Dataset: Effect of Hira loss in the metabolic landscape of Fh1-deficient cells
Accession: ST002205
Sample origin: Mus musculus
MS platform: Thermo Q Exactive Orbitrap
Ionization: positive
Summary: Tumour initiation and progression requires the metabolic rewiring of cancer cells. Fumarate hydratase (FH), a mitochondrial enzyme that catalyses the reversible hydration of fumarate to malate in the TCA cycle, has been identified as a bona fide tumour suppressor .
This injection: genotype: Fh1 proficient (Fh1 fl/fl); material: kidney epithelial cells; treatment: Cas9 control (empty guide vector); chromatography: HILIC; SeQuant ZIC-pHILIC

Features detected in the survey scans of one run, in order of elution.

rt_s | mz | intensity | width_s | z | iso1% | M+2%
1253 | 143.081 | 1.6e6 | 28 | - | - | -
1253 | 111.117 | 1.4e6 | 53 | 1 | 5 | -
1253 | 126.055 | 9.3e5 | 78 | - | - | -
1253 | 88.112 | 7.6e5 | 20 | - | - | -
1253 | 92.071 | 5.4e5 | 15 | - | - | -
1253 | 122.081 | 5.4e5 | 47 | - | - | -
1253 | 91.054 | 3.4e5 | 6 | - | - | -
1253 | 172.133 | 3.3e5 | 58 | - | - | -
1253 | 223.096 | 3.2e5 | 62 | - | - | -
1253 | 117.066 | 2.9e5 | 15 | - | - | -
1253 | 100.039 | 2.8e5 | 8 | - | - | -
1253 | 209.069 | 2.4e5 | 59 | - | - | -
1253 | 482.405 | 2.3e5 | 18 | - | - | -
1253 | 117.091 | 2.2e5 | 28 | - | - | -
1254 | 212.103 | 1.7e6 | 79 | - | - | -
1254 | 213.094 | 1.6e6 | 47 | - | - | -
1254 | 328.201 | 3.6e5 | 15 | - | - | -
1254 | 213.148 | 2.6e5 | 25 | - | - | -
1254 | 366.210 | 2.3e5 | 7 | - | - | -
1255 | 339.620 | 5.2e5 | 68 | - | - | -
1255 | 259.190 | 2.7e5 | 18 | - | - | -
1255 | 247.226 | 2.5e5 | 29 | - | - | -
1255 | 394.352 | 2.4e5 | 13 | - | - | -
1255 | 438.378 | 2.2e5 | 7 | - | - | -
1256 | 98.983 | 7.8e5 | 119 | - | - | -
1256 | 147.076 | 2.4e5 | 11 | - | - | -
1258 | 251.175 | 3.1e5 | 41 | - | - | -
1258 | 336.310 | 2.6e5 | 6 | - | - | -
1259 | 406.222 | 2.3e5 | 32 | - | - | -
1260 | 237.196 | 2.4e5 | 29 | - | - | -
1260 | 209.165 | 2.4e5 | 14 | - | - | -
1261 | 202.180 | 4.9e5 | 53 | - | - | -
1261 | 228.195 | 4.0e5 | 37 | - | - | -
1261 | 243.149 | 3.0e5 | 33 | - | - | -
1261 | 350.326 | 2.9e5 | 9 | - | - | -
1261 | 220.133 | 2.5e5 | 26 | - | - | -
1261 | 364.341 | 2.2e5 | 8 | - | - | -
1262 | 279.159 | 1.7e6 | 19 | 1 | 20 | -
1262 | 388.226 | 1.4e6 | 13 | 1 | 29 | -
1262 | 258.279 | 2.2e5 | 18 | - | - | -
1262 | 306.300 | 2.2e5 | 6 | - | - | -
1263 | 149.023 | 1.6e6 | 41 | 1 | 11 | -
1263 | 249.185 | 4.6e5 | 12 | - | - | -
1263 | 290.186 | 3.7e5 | 21 | - | - | -
1263 | 190.050 | 3.5e5 | 19 | - | - | -
1263 | 205.086 | 3.5e5 | 12 | - | - | -
1263 | 198.185 | 3.2e5 | 27 | - | - | -
1263 | 356.279 | 2.9e5 | 11 | - | - | -
1263 | 208.169 | 2.8e5 | 14 | - | - | -
1263 | 294.206 | 2.5e5 | 13 | - | - | -
1266 | 354.206 | 2.6e5 | 16 | - | - | -
1266 | 166.086 | 2.5e5 | 31 | - | - | -
1268 | 102.128 | 1.6e6 | 39 | - | - | -
1268 | 98.983 | 5.5e5 | 8 | - | - | -
1268 | 149.071 | 4.4e5 | 92 | - | - | -
1268 | 128.082 | 4.2e5 | 73 | - | - | -
1268 | 139.050 | 4.0e5 | 53 | - | - | -
1268 | 200.201 | 3.2e5 | 14 | - | - | -
1268 | 110.060 | 2.9e5 | 12 | - | - | -
1268 | 142.050 | 2.7e5 | 7 | - | - | -
1268 | 145.097 | 2.5e5 | 19 | - | - | -
1268 | 158.096 | 2.3e5 | 13 | - | - | -
1268 | 186.185 | 2.2e5 | 5 | - | - | -
1269 | 220.169 | 1.1e6 | 9 | 1 | 17 | -
1271 | 391.284 | 9.1e5 | 14 | 1 | 24 | -
1271 | 251.054 | 3.8e5 | 85 | - | - | -
1272 | 228.232 | 2.3e5 | 12 | - | - | -
1273 | 226.180 | 2.4e5 | 14 | - | - | -
1274 | 538.162 | 4.1e5 | 46 | 1 | 37 | -
1274 | 419.315 | 2.5e5 | 15 | - | - | -
1276 | 338.341 | 2.7e5 | 17 | - | - | -
1279 | 612.181 | 4.6e5 | 41 | - | - | -
1281 | 404.186 | 5.3e5 | 15 | - | - | -
1282 | 136.062 | 4.3e5 | 133 | - | - | -
1282 | 680.479 | 2.5e5 | 31 | 1 | 47 | -
1284 | 90.091 | 2.6e6 | 25 | - | - | -
1284 | 610.183 | 1.2e6 | 38 | - | - | -
1284 | 250.988 | 6.0e5 | 31 | - | - | -
1284 | 98.983 | 5.4e5 | 5 | - | - | -
1284 | 136.087 | 4.2e5 | 24 | - | - | -
1284 | 90.055 | 4.0e5 | 37 | - | - | -
1284 | 156.077 | 3.8e5 | 13 | - | - | -
1284 | 117.066 | 3.2e5 | 27 | - | - | -
1284 | 86.096 | 2.9e5 | 19 | - | - | -
1284 | 154.086 | 2.5e5 | 14 | - | - | -
1284 | 156.102 | 2.4e5 | 26 | - | - | -
1284 | 115.075 | 2.2e5 | 13 | - | - | -
1284 | 155.081 | 2.2e5 | 61 | - | - | -
1287 | 684.202 | 9.8e5 | 40 | - | - | -
1287 | 611.184 | 6.9e5 | 39 | - | - | -
1288 | 151.032 | 1.4e6 | 33 | - | - | -
1288 | 212.078 | 2.9e5 | 14 | - | - | -
1288 | 145.985 | 2.9e5 | 96 | - | - | -
1291 | 139.050 | 3.7e5 | 20 | - | - | -
1291 | 687.200 | 2.7e5 | 41 | - | - | -
1293 | 760.219 | 4.0e5 | 46 | - | - | -
1294 | 685.202 | 5.9e5 | 44 | - | - | -
1294 | 686.200 | 4.6e5 | 40 | - | - | -
1295 | 759.221 | 4.4e5 | 58 | - | - | -
1300 | 79.021 | 2.4e6 | 11 | - | - | -
1301 | 758.220 | 6.9e5 | 54 | - | - | -
1301 | 212.109 | 4.4e5 | 66 | - | - | -
1302 | 233.915 | 2.2e5 | 83 | - | - | -
1304 | 833.239 | 3.2e5 | 63 | 1 | 79 | -
1307 | 832.239 | 4.4e5 | 67 | - | - | -
1320 | 139.050 | 3.1e5 | 24 | - | - | -
1326 | 212.112 | 3.1e5 | 67 | - | - | -
1339 | 139.050 | 3.2e5 | 19 | - | - | -
1339 | 242.284 | 2.5e5 | 56 | - | - | -
1341 | 214.253 | 3.6e5 | 64 | - | - | -
1346 | 88.076 | 1.5e6 | 7 | - | - | -
1347 | 98.983 | 4.1e5 | 6 | - | - | -
1352 | 79.021 | 2.0e6 | 11 | - | - | -
1353 | 88.076 | 2.2e6 | 19 | - | - | -
1363 | 304.299 | 5.7e5 | 33 | - | - | -
1370 | 228.268 | 2.2e6 | 25 | 1 | 17 | -
1382 | 79.021 | 2.1e6 | 14 | - | - | -
1384 | 98.983 | 5.5e5 | 45 | - | - | -
1393 | 88.076 | 1.9e6 | 25 | - | - | -
1393 | 139.050 | 4.0e5 | 52 | - | - | -
1397 | 406.202 | 2.2e6 | 72 | 1 | 26 | 4
1400 | 98.983 | 3.1e5 | 5 | - | - | -
1404 | 79.021 | 1.9e6 | 7 | - | - | -
1408 | 79.021 | 1.8e6 | 5 | - | - | -
1411 | 90.091 | 2.4e6 | 61 | - | - | -
1411 | 186.222 | 1.8e6 | 113 | 1 | 13 | -
1411 | 102.128 | 1.1e6 | 131 | - | - | -
1411 | 91.054 | 2.3e5 | 12 | - | - | -
1417 | 79.021 | 2.1e6 | 8 | 1 | 2 | -
1421 | 98.983 | 5.5e5 | 84 | - | - | -
1424 | 79.021 | 1.9e6 | 12 | - | - | -
1430 | 79.021 | 1.9e6 | 9 | - | - | -
1442 | 130.159 | 1.0e6 | 58 | 1 | 11 | -
1443 | 98.983 | 3.5e5 | 12 | - | - | -
1445 | 139.050 | 4.2e5 | 57 | - | - | -
1450 | 90.091 | 1.6e6 | 28 | - | - | -
1451 | 88.076 | 1.7e6 | 20 | - | - | -
1451 | 212.081 | 5.1e5 | 177 | - | - | -
1468 | 90.091 | 1.6e6 | 11 | - | - | -
1472 | 98.983 | 3.4e5 | 8 | - | - | -
1477 | 79.021 | 2.6e6 | 41 | - | - | -
1477 | 90.091 | 2.0e6 | 11 | - | - | -
1477 | 98.983 | 3.0e5 | 5 | - | - | -
